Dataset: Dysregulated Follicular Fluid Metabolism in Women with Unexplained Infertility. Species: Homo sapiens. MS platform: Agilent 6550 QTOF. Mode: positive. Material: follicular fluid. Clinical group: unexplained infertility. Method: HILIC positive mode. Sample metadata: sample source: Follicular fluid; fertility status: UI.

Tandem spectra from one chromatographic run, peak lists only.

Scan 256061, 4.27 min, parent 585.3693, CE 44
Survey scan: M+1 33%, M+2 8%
BEGIN PEAKS
102.0898 = 999
123.1146 = 215
128.1041 = 85
133.0839 = 63
141.0991 = 58
164.9187 = 56
184.1673 = 140
202.1053 = 350
282.2782 = 109
310.3066 = 89
END PEAKS

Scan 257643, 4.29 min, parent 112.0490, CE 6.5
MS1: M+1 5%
BEGIN PEAKS
100.0740 = 64
100.1097 = 66
107.0836 = 27
109.0370 = 15
109.0494 = 29
109.0797 = 96
109.0968 = 20
110.0325 = 22
110.0671 = 35
112.0490 = 999
END PEAKS

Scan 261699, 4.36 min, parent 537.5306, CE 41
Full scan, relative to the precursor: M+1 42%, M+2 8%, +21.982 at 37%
BEGIN PEAKS
104.1061 = 385
114.0654 = 140
124.9982 = 171
133.0841 = 70
142.9363 = 81
164.9178 = 115
184.0712 = 497
281.2910 = 111
282.2758 = 999
283.2785 = 243
END PEAKS

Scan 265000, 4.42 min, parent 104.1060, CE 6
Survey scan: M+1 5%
BEGIN PEAKS
102.1265 = 545
104.1059 = 999
END PEAKS

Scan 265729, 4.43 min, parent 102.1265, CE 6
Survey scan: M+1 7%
BEGIN PEAKS
100.0746 = 23
100.1102 = 19
102.1264 = 999
END PEAKS

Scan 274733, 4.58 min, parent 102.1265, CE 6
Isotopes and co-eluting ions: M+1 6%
BEGIN PEAKS
100.0215 = 8
100.0819 = 14
100.1109 = 13
102.1266 = 999
END PEAKS

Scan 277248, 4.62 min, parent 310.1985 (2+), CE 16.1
BEGIN PEAKS
121.0992 = 227
144.1000 = 255
257.1711 = 225
304.2964 = 259
308.1809 = 300
310.1981 = 512
312.2141 = 345
314.2290 = 999
316.2448 = 509
320.1606 = 969
END PEAKS

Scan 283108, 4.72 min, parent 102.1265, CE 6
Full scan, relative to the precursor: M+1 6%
BEGIN PEAKS
100.0780 = 24
100.1129 = 8
102.1264 = 999
END PEAKS

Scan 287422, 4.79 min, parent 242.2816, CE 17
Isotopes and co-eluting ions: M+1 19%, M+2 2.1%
BEGIN PEAKS
118.0633 = 138
124.0856 = 37
142.1569 = 38
144.0786 = 211
146.0583 = 912
147.0615 = 73
170.0573 = 56
188.0682 = 999
189.0717 = 112
242.2810 = 107
END PEAKS

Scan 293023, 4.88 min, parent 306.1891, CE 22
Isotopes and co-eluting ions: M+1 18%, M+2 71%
BEGIN PEAKS
113.1053 = 97
115.0845 = 57
144.0785 = 67
146.0585 = 323
147.0777 = 86
165.0882 = 68
188.0684 = 999
189.0716 = 185
247.1403 = 54
249.1087 = 40
END PEAKS

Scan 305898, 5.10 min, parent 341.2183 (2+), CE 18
BEGIN PEAKS
104.1171 = 347
113.1058 = 497
130.1321 = 975
238.1075 = 456
322.3429 = 270
334.1756 = 394
336.1531 = 327
341.2175 = 999
350.1701 = 866
351.2008 = 315
END PEAKS

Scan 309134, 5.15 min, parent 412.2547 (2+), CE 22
BEGIN PEAKS
113.1055 = 597
115.0847 = 314
130.1320 = 700
238.1077 = 347
324.1913 = 390
394.2427 = 999
405.2108 = 337
406.2423 = 559
407.2391 = 245
408.2597 = 533
END PEAKS

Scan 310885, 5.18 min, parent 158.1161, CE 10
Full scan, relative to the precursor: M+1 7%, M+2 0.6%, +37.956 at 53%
BEGIN PEAKS
112.1108 = 5
158.1158 = 999
END PEAKS

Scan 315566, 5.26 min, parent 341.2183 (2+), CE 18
BEGIN PEAKS
104.1166 = 220
113.1056 = 533
130.1322 = 938
196.0709 = 297
238.1080 = 448
334.1749 = 319
336.1555 = 368
341.2180 = 999
350.1710 = 658
351.2019 = 150
END PEAKS

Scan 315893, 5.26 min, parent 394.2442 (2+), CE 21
BEGIN PEAKS
113.1059 = 554
115.0847 = 160
130.1322 = 999
238.1085 = 236
281.1501 = 280
384.2587 = 145
385.2991 = 128
391.1968 = 161
394.2438 = 919
405.2101 = 231
END PEAKS

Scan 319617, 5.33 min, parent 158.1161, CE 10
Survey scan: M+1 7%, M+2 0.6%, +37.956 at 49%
BEGIN PEAKS
158.1159 = 999
158.1636 = 42
158.1844 = 41
END PEAKS

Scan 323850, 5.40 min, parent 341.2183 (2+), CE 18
BEGIN PEAKS
104.1169 = 409
113.1053 = 458
130.1324 = 880
196.0714 = 221
238.1077 = 664
265.1175 = 238
334.1752 = 387
336.1547 = 338
341.2181 = 999
350.1720 = 719
END PEAKS

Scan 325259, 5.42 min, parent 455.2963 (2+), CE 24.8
BEGIN PEAKS
113.1059 = 680
115.0849 = 572
130.1324 = 999
238.1079 = 440
281.1491 = 513
448.2520 = 465
449.2831 = 560
450.2091 = 731
455.2950 = 463
465.2781 = 859
END PEAKS

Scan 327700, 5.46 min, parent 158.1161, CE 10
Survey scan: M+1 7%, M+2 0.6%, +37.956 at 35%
BEGIN PEAKS
158.0938 = 7
158.1162 = 999
158.1636 = 34
158.1843 = 29
END PEAKS

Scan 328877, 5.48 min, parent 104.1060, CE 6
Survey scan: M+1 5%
BEGIN PEAKS
100.1111 = 8
101.1114 = 6
102.0542 = 29
102.1267 = 271
104.1056 = 999
END PEAKS

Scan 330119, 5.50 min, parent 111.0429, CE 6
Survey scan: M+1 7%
BEGIN PEAKS
101.1181 = 6
105.0900 = 9
108.0791 = 94
109.0761 = 18
111.0425 = 999
END PEAKS

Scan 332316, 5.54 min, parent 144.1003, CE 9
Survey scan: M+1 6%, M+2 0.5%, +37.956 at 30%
BEGIN PEAKS
144.1005 = 999
144.1452 = 36
144.1649 = 28
END PEAKS

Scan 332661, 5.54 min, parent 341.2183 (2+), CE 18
BEGIN PEAKS
104.1169 = 197
113.1059 = 475
130.1322 = 999
202.0882 = 211
238.1075 = 462
265.1168 = 190
334.1771 = 308
336.1564 = 379
341.2180 = 722
350.1706 = 810
END PEAKS

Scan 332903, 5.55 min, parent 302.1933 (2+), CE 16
BEGIN PEAKS
102.0902 = 999
103.0932 = 68
113.1059 = 128
115.0853 = 117
123.1147 = 310
202.1047 = 112
302.1926 = 535
304.2088 = 123
307.1640 = 84
308.1601 = 143
END PEAKS

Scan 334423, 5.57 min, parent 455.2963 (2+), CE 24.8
BEGIN PEAKS
113.1058 = 640
115.0849 = 417
130.1324 = 999
143.0801 = 388
201.1677 = 274
212.8486 = 425
238.1071 = 497
281.1493 = 332
449.2843 = 332
465.2807 = 609
END PEAKS

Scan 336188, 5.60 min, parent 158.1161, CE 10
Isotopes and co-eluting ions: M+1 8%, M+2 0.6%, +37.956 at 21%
BEGIN PEAKS
156.0414 = 24
158.1164 = 999
END PEAKS

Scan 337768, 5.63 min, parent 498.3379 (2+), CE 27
BEGIN PEAKS
113.1060 = 703
115.0849 = 794
130.1324 = 999
143.0803 = 396
144.0994 = 449
158.1263 = 364
238.1077 = 658
266.1024 = 366
480.3256 = 353
498.3385 = 343
END PEAKS

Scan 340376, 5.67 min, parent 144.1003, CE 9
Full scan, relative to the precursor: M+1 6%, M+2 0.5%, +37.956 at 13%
BEGIN PEAKS
112.0500 = 8
144.1002 = 999
END PEAKS

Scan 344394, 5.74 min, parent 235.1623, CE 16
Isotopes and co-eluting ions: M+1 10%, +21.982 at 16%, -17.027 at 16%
BEGIN PEAKS
118.0850 = 999
119.0888 = 53
142.0842 = 182
229.1520 = 401
230.1561 = 73
232.1510 = 22
END PEAKS

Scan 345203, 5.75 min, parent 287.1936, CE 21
BEGIN PEAKS
100.0745 = 89
113.1056 = 91
144.1000 = 999
145.1037 = 85
150.0756 = 999
160.1301 = 93
166.0809 = 76
202.0862 = 89
279.1347 = 448
280.1367 = 160
END PEAKS
